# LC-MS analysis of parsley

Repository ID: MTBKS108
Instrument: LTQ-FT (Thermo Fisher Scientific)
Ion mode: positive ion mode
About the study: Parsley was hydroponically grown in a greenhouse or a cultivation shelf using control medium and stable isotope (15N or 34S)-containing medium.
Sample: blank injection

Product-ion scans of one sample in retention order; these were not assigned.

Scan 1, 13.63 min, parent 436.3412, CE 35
- 149.963, 112
- 166.828, 162
- 279.310, 136
- 289.107, 250
- 377.976, 153
- 391.223, 1450
- 392.025, 9999
- 395.739, 164
- 407.000, 130
- 419.478, 453
- 420.358, 130

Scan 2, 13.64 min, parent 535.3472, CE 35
- 248.868, 125
- 267.153, 1116
- 281.083, 6103
- 281.768, 203
- 283.033, 270
- 298.777, 165
- 389.084, 202
- 476.056, 231
- 517.392, 292
- 519.234, 9999
- 519.984, 276

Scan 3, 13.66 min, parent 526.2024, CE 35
- 238.075, 2851
- 364.711, 4104
- 424.040, 1988
- 437.878, 2114
- 461.736, 3344
- 463.008, 3091
- 466.700, 1214
- 479.727, 4030
- 480.955, 5136
- 485.376, 1600
- 496.870, 2895
- 504.211, 9999
- 505.048, 6244
- 507.616, 3772

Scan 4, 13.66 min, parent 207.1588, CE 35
- 88.964, 2157
- 106.885, 223
- 123.112, 172
- 133.049, 4760
- 137.132, 182
- 145.026, 2968
- 147.145, 274
- 151.072, 9999
- 163.169, 202
- 165.041, 126
- 165.879, 216
- 178.876, 131
- 189.203, 1170
- 190.980, 408

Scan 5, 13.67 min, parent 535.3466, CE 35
- 265.043, 108
- 267.060, 1899
- 281.015, 4997
- 282.969, 159
- 284.898, 224
- 398.683, 156
- 437.237, 103
- 439.277, 138
- 454.693, 138
- 476.975, 168
- 489.051, 298
- 493.174, 150
- 500.240, 112
- 519.327, 9999

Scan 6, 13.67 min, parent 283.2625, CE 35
- 95.003, 1949
- 97.053, 626
- 109.050, 1471
- 121.088, 888
- 123.124, 540
- 135.023, 1514
- 149.087, 1131
- 151.087, 779
- 164.996, 1016
- 236.749, 610
- 241.984, 496
- 247.295, 4497
- 265.175, 9999
- 267.112, 958

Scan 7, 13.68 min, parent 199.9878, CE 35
- 83.074, 140
- 84.016, 173
- 96.990, 179
- 98.042, 193
- 107.976, 211
- 111.055, 156
- 112.063, 262
- 122.056, 172
- 140.032, 174
- 158.840, 9999
- 176.981, 220
- 181.186, 255
- 182.050, 343
- 183.005, 428

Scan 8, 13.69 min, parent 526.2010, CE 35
- 340.878, 6996
- 411.436, 4880
- 434.061, 4445
- 479.738, 5732
- 484.814, 6157
- 500.688, 4033
- 517.377, 9999

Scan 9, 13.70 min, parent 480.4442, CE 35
- 148.147, 2634
- 224.253, 1509
- 349.074, 2827
- 410.460, 1878
- 411.977, 1631
- 421.233, 2075
- 426.970, 2472
- 434.909, 6894
- 436.188, 5385
- 444.385, 1629
- 457.068, 3120
- 460.943, 1732
- 462.138, 9999
- 463.253, 5175

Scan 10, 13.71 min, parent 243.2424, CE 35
- 135.115, 1074
- 156.883, 598
- 170.966, 832
- 180.958, 909
- 183.033, 1776
- 197.063, 2986
- 198.233, 9999
- 199.205, 1593
- 201.987, 2268
- 207.233, 1432
- 210.923, 436
- 215.168, 718
- 225.187, 9574
- 227.114, 693

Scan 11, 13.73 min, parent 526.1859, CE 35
- 363.161, 1232
- 378.976, 1097
- 420.037, 2646
- 422.389, 2402
- 427.874, 2258
- 433.895, 3327
- 467.026, 7924
- 471.006, 3205
- 480.129, 2035
- 481.724, 5122
- 508.298, 9999
- 509.039, 1774
- 511.165, 2627
- 516.845, 2590

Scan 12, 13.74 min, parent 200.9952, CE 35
- 128.944, 104
- 159.905, 9999
- 183.073, 309

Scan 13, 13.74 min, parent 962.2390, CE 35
- 563.524, 9999
- 914.516, 8349
- 915.544, 4267

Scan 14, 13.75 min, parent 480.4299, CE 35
- 299.936, 3794
- 318.214, 9999
- 351.152, 4885
- 382.127, 2135
- 407.788, 2632
- 421.330, 4628
- 433.526, 3791
- 436.530, 2060
- 438.719, 1794
- 444.231, 4855
- 450.754, 3217
- 462.328, 9652
- 465.492, 6166
- 471.803, 5097

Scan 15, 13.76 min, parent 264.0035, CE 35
- 204.914, 208
- 217.939, 9999
- 246.121, 275

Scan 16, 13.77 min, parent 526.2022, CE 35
- 397.335, 2295
- 439.253, 2668
- 466.570, 2910
- 467.217, 3547
- 472.914, 3076
- 479.877, 4494
- 485.922, 4941
- 491.545, 4724
- 496.970, 3276
- 501.258, 9833
- 507.616, 9999
- 508.357, 2154
- 509.122, 5356
- 518.388, 3637

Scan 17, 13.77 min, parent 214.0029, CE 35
- 101.919, 227
- 113.018, 122
- 157.995, 961
- 166.846, 119
- 167.907, 1571
- 171.086, 141
- 172.891, 9999
- 182.038, 923
- 185.875, 318
- 195.110, 403
- 196.081, 859
- 197.023, 233
- 200.032, 171

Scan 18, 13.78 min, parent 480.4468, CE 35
- 351.118, 2425
- 363.965, 1799
- 378.255, 1865
- 382.119, 2082
- 421.111, 3598
- 421.902, 2761
- 433.995, 1861
- 436.466, 2080
- 439.045, 2197
- 439.958, 3672
- 458.782, 5576
- 461.985, 5678
- 462.868, 9403
- 471.186, 9999

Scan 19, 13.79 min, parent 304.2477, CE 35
- 199.078, 667
- 213.993, 701
- 218.879, 477
- 257.978, 1402
- 259.068, 1217
- 260.239, 606
- 262.897, 9999
- 263.849, 1012
- 267.964, 570
- 271.897, 854
- 280.750, 791
- 286.189, 4274
- 286.910, 6835
- 295.790, 622

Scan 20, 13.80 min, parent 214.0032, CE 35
- 87.958, 237
- 101.913, 127
- 109.040, 124
- 158.037, 637
- 167.901, 1457
- 172.965, 9999
- 177.224, 124
- 181.886, 593
- 185.952, 198
- 195.145, 425
- 196.084, 798
- 197.110, 165
- 199.988, 150

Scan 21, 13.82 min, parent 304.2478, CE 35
- 199.082, 1005
- 218.934, 621
- 244.012, 750
- 244.915, 522
- 258.169, 973
- 259.024, 831
- 260.226, 221
- 262.812, 9999
- 263.853, 829
- 271.883, 762
- 274.138, 212
- 280.912, 1870
- 286.287, 6601
- 287.088, 4228

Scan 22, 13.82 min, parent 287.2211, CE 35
- 148.887, 1110
- 174.968, 3198
- 186.897, 2866
- 199.171, 1467
- 203.058, 1310
- 222.989, 2210
- 224.995, 1474
- 227.156, 1959
- 241.229, 2358
- 242.977, 1443
- 244.003, 1119
- 245.832, 4790
- 269.198, 9999
- 270.077, 6469

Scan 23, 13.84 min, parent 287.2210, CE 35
- 110.992, 1432
- 175.053, 2756
- 186.961, 1112
- 199.152, 2453
- 222.924, 1025
- 225.072, 8222
- 226.962, 2062
- 230.070, 1012
- 241.084, 4921
- 244.148, 3615
- 246.050, 4606
- 254.984, 1948
- 269.213, 7314
- 270.151, 9999

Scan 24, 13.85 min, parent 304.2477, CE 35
- 198.914, 1376
- 218.839, 611
- 222.000, 633
- 240.879, 625
- 257.277, 376
- 258.092, 738
- 258.932, 986
- 262.901, 9999
- 263.947, 911
- 271.729, 626
- 280.741, 2345
- 285.348, 364
- 286.317, 5322
- 286.980, 8383

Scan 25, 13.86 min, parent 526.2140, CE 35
- 379.745, 2289
- 405.472, 1516
- 422.227, 2428
- 428.323, 4072
- 430.236, 3733
- 452.009, 1396
- 465.022, 1507
- 467.340, 2425
- 479.730, 2673
- 481.969, 1501
- 484.676, 4292
- 505.968, 2619
- 507.983, 9999
- 511.815, 2455

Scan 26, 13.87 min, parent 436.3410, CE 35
- 149.016, 402
- 279.031, 105
- 390.991, 9999

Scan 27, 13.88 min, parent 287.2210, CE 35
- 110.920, 2132
- 124.955, 1673
- 161.047, 1011
- 174.882, 3676
- 199.160, 1771
- 222.959, 1944
- 225.112, 4448
- 231.111, 1629
- 241.042, 1318
- 243.295, 1158
- 246.031, 2512
- 269.029, 9999
- 270.046, 6337
- 272.145, 1150

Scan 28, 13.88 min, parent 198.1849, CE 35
- 68.919, 5253
- 81.023, 4819
- 82.935, 8339
- 93.023, 4531
- 94.919, 4646
- 96.906, 9999
- 99.974, 3674
- 106.971, 5937
- 111.034, 3195
- 113.916, 3466
- 121.096, 5859
- 128.052, 3122
- 163.165, 2274
- 180.107, 3203

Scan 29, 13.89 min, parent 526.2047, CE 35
- 253.133, 7206
- 364.323, 5493
- 417.997, 2668
- 452.937, 2990
- 467.343, 3613
- 482.178, 2983
- 484.825, 2544
- 490.489, 9999
- 493.490, 4736
- 510.779, 4550

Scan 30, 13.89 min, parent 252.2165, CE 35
- 135.830, 292
- 151.004, 423
- 175.927, 132
- 185.125, 119
- 194.155, 140
- 196.243, 123
- 205.887, 166
- 207.053, 9999
- 207.914, 171
- 210.962, 483
- 220.076, 280
- 223.765, 165
- 234.125, 1754
- 236.121, 153

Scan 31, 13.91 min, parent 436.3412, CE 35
- 148.973, 255
- 278.860, 170
- 390.904, 9999

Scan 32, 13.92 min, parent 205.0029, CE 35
- 86.967, 2176
- 94.897, 615
- 114.923, 686
- 121.024, 532
- 132.886, 1271
- 135.051, 610
- 149.060, 2510
- 158.973, 9999
- 160.863, 1557
- 163.047, 928
- 163.930, 1238
- 172.949, 5195
- 177.087, 3342
- 187.100, 5043

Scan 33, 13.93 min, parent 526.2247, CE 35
- 347.912, 2942
- 394.261, 4589
- 466.824, 1814
- 477.335, 6933
- 478.240, 4990
- 479.813, 3410
- 490.193, 2942
- 497.725, 3174
- 508.006, 6899
- 517.766, 9999

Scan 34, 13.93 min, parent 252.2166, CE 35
- 117.996, 201
- 150.994, 918
- 167.190, 176
- 178.143, 117
- 189.985, 211
- 194.081, 216
- 207.197, 9999
- 208.080, 131
- 208.922, 154
- 210.997, 557
- 220.037, 374
- 233.988, 965
- 235.130, 583
- 236.919, 189

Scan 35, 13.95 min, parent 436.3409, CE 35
- 148.972, 336
- 278.931, 358
- 390.382, 1429
- 391.096, 9999
- 418.199, 122

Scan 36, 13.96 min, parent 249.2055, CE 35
- 97.017, 134
- 100.895, 685
- 114.873, 2771
- 116.906, 901
- 158.996, 155
- 173.033, 9999
- 174.897, 791
- 191.102, 205
- 193.143, 295
- 203.067, 269
- 203.971, 129
- 207.949, 170
- 221.053, 123
- 230.918, 1084

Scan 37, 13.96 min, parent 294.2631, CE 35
- 172.946, 315
- 230.906, 130
- 249.076, 9999
- 252.970, 287
- 276.011, 288

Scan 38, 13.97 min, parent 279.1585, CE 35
- 134.928, 240
- 146.959, 241
- 148.932, 2356
- 166.980, 947
- 204.974, 9999
- 207.163, 341
- 209.053, 264
- 220.125, 266
- 223.021, 442
- 232.918, 798
- 238.004, 415
- 243.246, 331
- 251.143, 358
- 261.135, 1572

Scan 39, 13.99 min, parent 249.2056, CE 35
- 100.960, 955
- 114.909, 3073
- 116.982, 1241
- 144.151, 142
- 158.892, 170
- 161.170, 128
- 172.962, 9999
- 175.040, 746
- 185.090, 116
- 193.124, 200
- 203.036, 205
- 221.089, 114
- 228.888, 108
- 231.010, 1045

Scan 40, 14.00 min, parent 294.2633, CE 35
- 173.055, 171
- 248.990, 9999
- 252.947, 211
- 276.025, 241

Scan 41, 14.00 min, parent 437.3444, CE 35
- 149.139, 174
- 245.127, 204
- 391.186, 1877
- 392.051, 9999
- 392.897, 151
- 395.904, 199
- 401.022, 170
- 401.766, 254
- 418.827, 139
- 420.965, 179

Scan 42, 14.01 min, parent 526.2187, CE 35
- 413.892, 9999
- 440.000, 3300
- 480.786, 1571
- 481.946, 2776
- 489.809, 8495
- 491.108, 6166
- 498.708, 2391
- 503.298, 2019
- 509.125, 1870

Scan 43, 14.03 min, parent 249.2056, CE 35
- 100.913, 529
- 116.911, 1299
- 172.951, 9999
- 174.885, 838
- 203.088, 128
- 231.137, 990

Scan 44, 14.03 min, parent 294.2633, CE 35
- 173.010, 205
- 231.021, 110
- 249.030, 9999
- 262.010, 124
- 276.105, 224

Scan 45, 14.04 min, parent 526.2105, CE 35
- 344.215, 2126
- 461.856, 2439
- 466.977, 4633
- 479.259, 2866
- 481.051, 3718
- 482.553, 1273
- 485.141, 1028
- 489.459, 3308
- 490.148, 2462
- 497.501, 1991
- 498.377, 9999
- 507.828, 2434

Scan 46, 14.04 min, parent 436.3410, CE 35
- 149.141, 372
- 168.014, 103
- 303.279, 265
- 389.901, 108
- 391.302, 3022
- 392.066, 9999
- 396.033, 204
- 405.064, 140
- 419.045, 142
- 420.286, 181
- 421.398, 299

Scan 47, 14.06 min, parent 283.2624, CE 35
- 95.003, 1894
- 97.017, 652
- 107.012, 563
- 109.034, 1361
- 114.858, 526
- 121.061, 760
- 135.122, 1725
- 149.136, 1233
- 151.132, 623
- 163.062, 673
- 177.179, 611
- 237.015, 572
- 265.211, 9999
- 267.056, 917

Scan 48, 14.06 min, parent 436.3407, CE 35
- 149.948, 141
- 278.868, 446
- 280.058, 239
- 339.084, 124
- 375.992, 172
- 390.956, 1384
- 391.983, 9999
- 395.806, 322
- 398.688, 113
- 402.089, 104
- 404.775, 204
- 419.022, 951

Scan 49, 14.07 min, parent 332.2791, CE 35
- 126.014, 2176
- 132.151, 2510
- 195.133, 1695
- 239.054, 1627
- 242.146, 1952
- 253.953, 4345
- 269.035, 6415
- 272.889, 1983
- 285.844, 4406
- 287.289, 1799
- 290.715, 5751
- 296.738, 2047
- 299.840, 6493
- 313.886, 9999

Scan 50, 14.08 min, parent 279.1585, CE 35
- 95.031, 562
- 123.044, 219
- 149.000, 3083
- 162.935, 275
- 167.087, 811
- 204.764, 9999
- 221.278, 568
- 223.149, 328
- 232.973, 256
- 235.078, 246
- 238.031, 638
- 242.996, 393
- 251.024, 300
- 261.201, 1855

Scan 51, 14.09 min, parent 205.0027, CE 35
- 69.957, 756
- 87.040, 2384
- 132.915, 1817
- 134.971, 1442
- 148.989, 4235
- 151.067, 657
- 158.907, 8363
- 161.021, 1617
- 163.167, 1553
- 164.033, 1084
- 172.995, 9999
- 177.001, 3069
- 187.045, 5683
- 187.973, 842

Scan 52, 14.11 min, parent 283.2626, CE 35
- 95.016, 1339
- 97.059, 804
- 109.009, 1608
- 121.137, 955
- 135.086, 1802
- 137.089, 846
- 149.059, 1854
- 151.134, 579
- 163.160, 580
- 169.015, 770
- 213.030, 776
- 227.198, 696
- 247.262, 5395
- 265.120, 9999

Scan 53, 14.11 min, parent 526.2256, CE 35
- 301.712, 4628
- 341.040, 7309
- 364.288, 8202
- 439.035, 5532
- 472.666, 7773
- 481.532, 5097
- 490.973, 8671
- 497.707, 9999
- 506.112, 8676
- 508.428, 9574
- 510.917, 3298
- 511.887, 7768

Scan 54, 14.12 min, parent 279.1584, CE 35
- 94.992, 287
- 119.083, 169
- 149.010, 2881
- 155.192, 193
- 167.028, 424
- 200.998, 286
- 204.861, 9999
- 221.269, 177
- 223.166, 390
- 233.098, 236
- 237.883, 797
- 243.305, 228
- 251.188, 174
- 261.067, 1642

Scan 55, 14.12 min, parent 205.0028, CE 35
- 86.906, 1886
- 108.990, 879
- 121.056, 919
- 132.955, 939
- 135.084, 596
- 148.944, 2413
- 151.098, 995
- 158.956, 6249
- 160.884, 1163
- 163.029, 1352
- 163.876, 2323
- 172.958, 9999
- 176.995, 2398
- 187.070, 4099

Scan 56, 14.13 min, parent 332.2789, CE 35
- 253.806, 1974
- 256.039, 1410
- 268.062, 1407
- 269.217, 3388
- 271.996, 1535
- 285.994, 3674
- 286.905, 3139
- 291.029, 4399
- 299.957, 6318
- 313.840, 9999
- 314.695, 1675
- 315.343, 1854
- 316.240, 1365
- 316.895, 1382

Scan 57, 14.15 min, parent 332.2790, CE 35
- 117.980, 1313
- 136.074, 1332
- 254.075, 2954
- 269.216, 4201
- 285.891, 2379
- 286.726, 1374
- 288.211, 1193
- 290.266, 2445
- 291.060, 1620
- 296.840, 1357
- 299.846, 3833
- 301.765, 2505
- 313.946, 9999
- 315.227, 1337

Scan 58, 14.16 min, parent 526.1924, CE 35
- 363.175, 6071
- 436.103, 6943
- 446.548, 3444
- 447.951, 6043
- 466.544, 6487
- 479.945, 9999
- 507.599, 9911
- 509.188, 7211

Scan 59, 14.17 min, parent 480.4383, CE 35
- 194.879, 7665
- 232.909, 5566
- 406.956, 3667
- 408.849, 4367
- 417.853, 2213
- 419.465, 3383
- 433.377, 2790
- 433.998, 4101
- 448.928, 3391
- 461.403, 1822
- 462.390, 9999
- 463.192, 2978
- 464.392, 7006

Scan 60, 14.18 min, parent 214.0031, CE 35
- 88.068, 134
- 158.101, 461
- 168.008, 175
- 172.944, 9999
- 195.013, 449
- 196.158, 182
- 197.087, 119

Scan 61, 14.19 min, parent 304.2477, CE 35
- 149.175, 226
- 199.192, 1615
- 218.959, 348
- 223.171, 630
- 240.967, 274
- 245.074, 201
- 257.800, 484
- 258.970, 633
- 262.749, 9999
- 263.818, 715
- 268.147, 317
- 286.236, 4526
- 286.917, 9989
- 289.878, 200

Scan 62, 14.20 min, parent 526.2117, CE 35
- 334.675, 2304
- 427.749, 3200
- 434.367, 4633
- 447.029, 2527
- 463.767, 4765
- 480.114, 9999
- 490.768, 8949
- 502.609, 5209
- 505.897, 2079
- 507.704, 2524
- 508.820, 9384

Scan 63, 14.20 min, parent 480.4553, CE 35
- 227.078, 1737
- 274.963, 3657
- 290.194, 5805
- 377.728, 4665
- 393.013, 1913
- 420.668, 2839
- 435.278, 3769
- 450.550, 6244
- 451.784, 4509
- 462.138, 9999
- 462.985, 8363
- 464.880, 2834

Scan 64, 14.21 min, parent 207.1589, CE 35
- 62.950, 104
- 82.986, 120
- 88.952, 2390
- 100.931, 163
- 106.976, 279
- 118.936, 300
- 122.981, 249
- 133.001, 5576
- 145.064, 3098
- 151.100, 9999
- 165.044, 103
- 177.064, 426
- 189.171, 725
- 190.998, 208

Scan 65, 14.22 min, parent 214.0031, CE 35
- 88.042, 180
- 101.955, 168
- 110.859, 146
- 158.031, 643
- 172.909, 9999
- 177.059, 115
- 195.209, 499
- 196.095, 331
- 197.110, 156

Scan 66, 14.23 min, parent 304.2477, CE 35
- 111.015, 177
- 112.995, 177
- 182.932, 325
- 199.044, 1788
- 218.838, 410
- 245.036, 214
- 259.063, 701
- 262.849, 7582
- 263.896, 815
- 276.815, 214
- 280.825, 1669
- 283.847, 438
- 286.325, 7890
- 287.030, 9999

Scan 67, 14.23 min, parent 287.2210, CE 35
- 111.035, 2534
- 125.040, 3527
- 163.092, 1382
- 165.210, 1404
- 174.994, 3906
- 177.183, 1658
- 198.964, 1947
- 217.141, 1173
- 222.784, 1776
- 225.020, 4687
- 227.129, 2075
- 245.893, 1904
- 269.274, 9999
- 270.143, 2705

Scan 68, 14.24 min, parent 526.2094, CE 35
- 177.111, 9999
- 374.005, 3398
- 394.297, 6567
- 435.906, 2737
- 451.963, 8744
- 484.736, 7665
- 487.951, 5922
- 507.533, 5126
- 508.218, 6450

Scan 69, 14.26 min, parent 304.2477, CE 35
- 179.086, 169
- 199.047, 650
- 218.928, 732
- 227.103, 155
- 227.993, 269
- 258.838, 275
- 261.148, 172
- 262.921, 9999
- 263.881, 316
- 280.719, 2812
- 283.262, 469
- 286.047, 2340
- 286.903, 8290
- 290.988, 193

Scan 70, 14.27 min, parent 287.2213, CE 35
- 124.888, 3310
- 174.917, 7592
- 186.934, 1813
- 191.017, 2573
- 199.082, 3723
- 222.999, 2861
- 224.981, 9999
- 227.020, 2590
- 236.863, 3108
- 241.203, 1863
- 245.924, 7450
- 259.219, 4438
- 269.124, 7016
- 269.957, 7118

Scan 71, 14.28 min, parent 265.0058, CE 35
- 97.092, 1192
- 99.905, 882
- 120.985, 835
- 136.923, 1002
- 190.980, 2107
- 209.159, 1621
- 220.115, 1174
- 220.861, 1394
- 223.151, 1192
- 233.237, 2463
- 237.126, 1474
- 238.955, 851
- 246.026, 1155
- 247.199, 9999

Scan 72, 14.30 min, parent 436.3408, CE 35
- 148.960, 446
- 260.226, 139
- 278.901, 380
- 390.425, 1203
- 391.045, 9999

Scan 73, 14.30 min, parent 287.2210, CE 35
- 123.101, 1077
- 125.067, 1017
- 161.100, 940
- 163.159, 1311
- 175.003, 3432
- 176.066, 1715
- 186.920, 1488
- 199.246, 1549
- 222.975, 1395
- 225.006, 4043
- 231.037, 1675
- 240.951, 1119
- 269.026, 9999
- 270.069, 2937

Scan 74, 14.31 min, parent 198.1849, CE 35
- 68.908, 4895
- 78.967, 2075
- 80.918, 4829
- 83.060, 8315
- 85.930, 2208
- 92.936, 3820
- 94.971, 4650
- 97.005, 9999
- 99.990, 2934
- 106.978, 5717
- 111.037, 3039
- 114.052, 3059
- 121.032, 5273
- 128.012, 3476

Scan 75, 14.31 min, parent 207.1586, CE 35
- 89.034, 2256
- 100.857, 177
- 118.970, 143
- 123.149, 319
- 133.098, 4846
- 135.062, 161
- 145.077, 2600
- 147.057, 136
- 151.120, 9999
- 160.965, 276
- 162.973, 187
- 177.024, 292
- 189.104, 748
- 191.011, 137

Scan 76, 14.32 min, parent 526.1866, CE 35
- 398.217, 2210
- 435.813, 2417
- 437.841, 2915
- 445.153, 6552
- 463.695, 3603
- 482.554, 9999
- 484.789, 5869
- 506.079, 4909

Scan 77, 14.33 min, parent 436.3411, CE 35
- 148.958, 277
- 279.017, 190
- 390.944, 9999
- 419.008, 103

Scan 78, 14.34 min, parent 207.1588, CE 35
- 89.022, 2154
- 101.015, 101
- 133.051, 5502
- 137.114, 150
- 145.046, 2912
- 151.046, 9999
- 161.061, 164
- 164.906, 188
- 174.938, 118
- 176.992, 562
- 179.016, 145
- 189.067, 731
- 192.063, 120
- 192.920, 130

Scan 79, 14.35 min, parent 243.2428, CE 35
- 96.989, 264
- 169.044, 745
- 172.969, 496
- 197.009, 358
- 198.192, 9999
- 199.167, 639
- 201.163, 268
- 202.074, 799
- 207.095, 361
- 213.019, 326
- 225.104, 5624
- 226.197, 587
- 227.125, 218
- 228.995, 252

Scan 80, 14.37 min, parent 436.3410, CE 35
- 148.940, 541
- 278.780, 197
- 390.987, 9999
- 394.655, 146

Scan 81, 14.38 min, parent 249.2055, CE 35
- 100.993, 752
- 114.908, 3176
- 116.856, 1451
- 133.010, 101
- 144.019, 107
- 172.981, 9999
- 174.873, 814
- 190.987, 157
- 193.154, 184
- 221.079, 259
- 231.012, 923
- 232.904, 106

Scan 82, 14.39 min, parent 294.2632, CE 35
- 172.966, 230
- 231.021, 129
- 249.120, 9999
- 252.947, 251
- 275.997, 286

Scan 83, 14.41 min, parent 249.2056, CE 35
- 101.001, 622
- 114.152, 308
- 114.994, 3249
- 116.952, 1761
- 132.964, 226
- 144.108, 116
- 161.083, 144
- 173.090, 9999
- 174.940, 962
- 193.016, 413
- 202.968, 163
- 230.962, 915

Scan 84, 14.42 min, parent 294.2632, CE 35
- 173.043, 374
- 249.080, 9999
- 252.871, 171
- 270.842, 103
- 276.024, 384

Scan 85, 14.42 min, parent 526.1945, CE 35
- 479.917, 9999
- 482.043, 2132
- 484.744, 4675
- 505.904, 4174
- 508.729, 3945

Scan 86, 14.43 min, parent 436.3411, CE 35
- 149.008, 285
- 167.062, 273
- 192.826, 150
- 278.770, 340
- 283.205, 117
- 360.762, 117
- 391.404, 2898
- 392.136, 9999
- 398.697, 101
- 418.476, 229
- 419.372, 431

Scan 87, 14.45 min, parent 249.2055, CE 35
- 96.919, 127
- 101.004, 801
- 114.958, 3020
- 116.940, 828
- 134.903, 166
- 144.090, 143
- 159.062, 101
- 172.942, 9999
- 174.941, 817
- 191.076, 139
- 193.001, 220
- 203.255, 101
- 231.000, 900

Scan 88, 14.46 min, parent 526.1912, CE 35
- 433.809, 3681
- 438.533, 3415
- 452.071, 5610
- 470.696, 3266
- 477.300, 3537
- 482.123, 2861
- 484.917, 9901
- 508.136, 9999

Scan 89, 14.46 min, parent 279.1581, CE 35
- 94.954, 206
- 149.018, 3964
- 163.137, 181
- 166.900, 478
- 183.114, 165
- 201.007, 251
- 204.868, 9999
- 221.150, 280
- 233.037, 242
- 237.245, 412
- 237.896, 777
- 243.290, 420
- 251.016, 169
- 261.128, 1814

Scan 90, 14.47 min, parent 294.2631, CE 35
- 173.110, 169
- 249.026, 9999
- 252.772, 297
- 258.276, 108
- 275.839, 106

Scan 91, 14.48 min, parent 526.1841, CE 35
- 396.463, 5766
- 426.222, 9696
- 428.003, 3410
- 446.913, 4062
- 464.765, 5746
- 470.096, 4348
- 484.953, 5131
- 489.857, 9999
- 492.835, 6147
- 507.894, 5737
